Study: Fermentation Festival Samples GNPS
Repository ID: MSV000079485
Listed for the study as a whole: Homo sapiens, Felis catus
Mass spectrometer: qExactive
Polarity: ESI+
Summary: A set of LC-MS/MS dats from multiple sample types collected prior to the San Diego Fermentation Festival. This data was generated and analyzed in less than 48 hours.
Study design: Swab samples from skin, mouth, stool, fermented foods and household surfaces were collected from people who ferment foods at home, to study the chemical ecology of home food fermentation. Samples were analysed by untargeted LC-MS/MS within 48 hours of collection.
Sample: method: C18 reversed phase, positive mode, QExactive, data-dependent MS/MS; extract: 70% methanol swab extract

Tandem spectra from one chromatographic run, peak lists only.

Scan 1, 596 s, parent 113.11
mass      INTENSITY
-------------------
113.1075  100
113.0904  78
113.0712  59
113.0600  14
113.0837  12

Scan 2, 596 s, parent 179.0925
mass      INTENSITY
-------------------
137.0821  100
179.0925  24
138.1025  6
120.0560  5
162.1025  5
110.0715  4

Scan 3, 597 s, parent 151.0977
mass      INTENSITY
-------------------
151.0977  100
111.0794  66
110.0715  48
124.0871  13
107.0857  11
109.0763  10
134.0713  8
109.1013  3

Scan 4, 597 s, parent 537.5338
mass      INTENSITY
-------------------
282.2787  100
281.2947  22
299.3051  14

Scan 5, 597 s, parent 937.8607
mass      INTENSITY
-------------------
229.0012  100
214.9854  33
213.0063  29
247.0114  22
937.8626  20
197.0110  15
232.9961  14
198.9906  12
248.9913  5
230.9800  4

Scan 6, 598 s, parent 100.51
mass      INTENSITY
-------------------
100.0760  100
100.0511  9
100.1124  4
100.0397  3

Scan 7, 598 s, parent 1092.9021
mass      INTENSITY
-------------------
229.0011  100
601.4849  89
769.6667  57
213.0062  37
281.1051  30
171.0135  28
214.9854  27
267.0894  24
247.0111  24
325.0769  21
232.9954  13
197.0112  10
433.2997  10
283.0847  10
297.0995  8
391.3055  8
339.0920  7
435.2811  6

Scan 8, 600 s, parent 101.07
mass      INTENSITY
-------------------
101.0714  100
101.0350  58
101.1077  30
101.0792  18

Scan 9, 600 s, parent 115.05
mass      INTENSITY
-------------------
115.0950  100
115.0503  79
115.0870  27
115.0757  21
115.1231  12

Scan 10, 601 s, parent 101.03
mass      INTENSITY
-------------------
101.0714  100
101.0349  59
101.1077  31
101.0793  15

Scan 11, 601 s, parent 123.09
mass      INTENSITY
-------------------
123.0794  100
123.0917  65
123.0664  13
123.1165  10

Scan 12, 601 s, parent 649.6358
mass      INTENSITY
-------------------
310.3101  100
282.2786  95
309.3260  37
281.2952  29
299.3055  26
327.3360  18
578.3337  4
175.1806  4

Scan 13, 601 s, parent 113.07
mass      INTENSITY
-------------------
113.0713  100
111.0750  4

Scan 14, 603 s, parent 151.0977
mass      INTENSITY
-------------------
151.0977  100
111.0794  71
110.0715  51
124.0869  13
134.0711  11
107.0858  10
109.0763  8
105.0704  3
109.1014  3

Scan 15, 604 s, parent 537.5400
mass      INTENSITY
-------------------
282.2787  100
281.2945  19
299.3051  14

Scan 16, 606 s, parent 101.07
mass      INTENSITY
-------------------
101.0713  100
101.0349  67
101.1077  29
101.0793  19

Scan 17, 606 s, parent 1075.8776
mass      INTENSITY
-------------------
229.0013  100
601.4879  58
214.9857  32
769.6741  32
213.0066  31
171.0140  30
247.0119  25
281.1050  25
197.0115  24
325.0769  16
254.9630  16
267.0900  16
232.9958  16
283.0847  10
297.0989  9
475.3986  8
198.9909  7
239.1137  6

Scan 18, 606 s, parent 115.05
mass      INTENSITY
-------------------
115.0503  100
112.8465  9

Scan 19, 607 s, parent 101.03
mass      INTENSITY
-------------------
101.0714  100
101.0349  61
101.1076  29
101.0793  17

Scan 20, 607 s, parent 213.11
mass      INTENSITY
-------------------
213.1093  100
182.1042  13
204.1940  5
137.8921  5

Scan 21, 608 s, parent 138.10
mass      INTENSITY
-------------------
138.1024  100
121.0763  26
111.0917  4

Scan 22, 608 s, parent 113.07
mass      INTENSITY
-------------------
113.1074  100
113.0903  90
113.0712  67
113.0598  17

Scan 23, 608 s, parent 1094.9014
mass      INTENSITY
-------------------
229.0013  100
601.4847  75
213.0062  33
247.0115  32
769.6717  29
281.1046  28
602.4836  25
267.0878  23
603.4846  23
230.0011  21
214.9852  20
771.6760  12
232.9955  12
770.6656  9
197.0123  9
283.0841  8
297.0996  8
339.0951  8

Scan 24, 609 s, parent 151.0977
mass      INTENSITY
-------------------
151.0977  100
111.0794  65
110.0716  44
124.0870  15
107.0859  14
134.0713  11
109.0763  7
109.0646  3

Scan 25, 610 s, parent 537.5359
mass      INTENSITY
-------------------
282.2788  100
281.2948  25
299.3052  13

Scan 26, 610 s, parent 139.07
mass      INTENSITY
-------------------
122.0715  100
116.9722  47
121.1016  25
121.0285  25
122.0799  19
113.9634  7
111.0503  6

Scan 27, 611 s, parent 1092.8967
mass      INTENSITY
-------------------
601.4865  100
229.0013  93
769.6727  55
247.0117  32
213.0061  29
281.1052  27
214.9855  27
267.0891  25
171.0138  24
433.2975  19
197.0114  18
254.9985  17
325.0777  10
254.9625  10
283.0847  10
240.9823  10
299.0810  9
232.9972  9

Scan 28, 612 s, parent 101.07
mass      INTENSITY
-------------------
101.0714  100
101.0349  65
101.1077  29
101.0793  14

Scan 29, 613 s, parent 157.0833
mass      INTENSITY
-------------------
115.9643  100
157.0839  75
133.9751  21
139.1117  5

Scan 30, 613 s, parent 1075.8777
mass      INTENSITY
-------------------
229.0012  100
601.4841  61
214.9857  38
213.0066  33
267.0894  32
171.0136  32
247.0110  31
769.6748  31
281.1048  26
197.0113  26
325.0768  22
283.0828  21
232.9961  17
254.9625  16
254.9987  15
339.0921  15
297.0997  13
433.2971  12
